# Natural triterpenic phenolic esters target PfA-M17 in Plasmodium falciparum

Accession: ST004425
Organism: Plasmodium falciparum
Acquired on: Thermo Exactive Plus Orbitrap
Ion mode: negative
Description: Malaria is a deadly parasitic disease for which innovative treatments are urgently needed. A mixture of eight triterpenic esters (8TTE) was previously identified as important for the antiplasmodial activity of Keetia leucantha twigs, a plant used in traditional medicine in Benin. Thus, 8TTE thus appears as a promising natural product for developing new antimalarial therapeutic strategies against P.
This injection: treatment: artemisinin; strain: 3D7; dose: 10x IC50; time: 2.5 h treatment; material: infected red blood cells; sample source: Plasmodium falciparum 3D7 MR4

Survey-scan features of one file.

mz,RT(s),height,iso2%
441.297,1039,5.1e6,4
261.134,1045,8.5e6,1
254.140,1047,8.6e6,-
275.026,1047,1.1e7,37
289.185,1051,6.5e6,-
270.244,1051,3.0e7,1
274.202,1052,6.2e6,-
288.182,1054,6.6e7,1
300.254,1058,4.2e7,-
300.254,1060,5.4e7,1
353.281,1062,5.7e6,2
272.187,1064,2.8e7,1
340.213,1066,1.7e7,1
471.308,1066,1.0e7,4
439.318,1066,9.4e6,3
507.344,1067,1.2e7,5
453.297,1067,1.1e8,4
499.303,1067,6.5e7,4
455.313,1067,1.7e7,3
272.151,1068,1.2e7,1
298.203,1072,2.1e7,1
284.259,1076,3.5e8,-
300.254,1076,7.0e7,1
292.176,1076,8.1e6,-
511.412,1076,6.3e6,-
517.422,1076,5.1e6,-
284.259,1077,3.8e8,1
346.277,1077,3.9e7,2
569.526,1077,3.4e7,8
541.422,1078,1.4e7,5
345.281,1078,9.2e6,79
266.176,1078,5.6e6,-
485.287,1078,5.5e6,3
527.407,1078,5.3e6,4
316.176,1078,2.6e7,1
317.208,1082,5.5e6,-
300.218,1082,1.4e7,1
268.192,1083,5.2e6,-
513.427,1083,2.5e7,5
356.244,1083,6.7e6,-
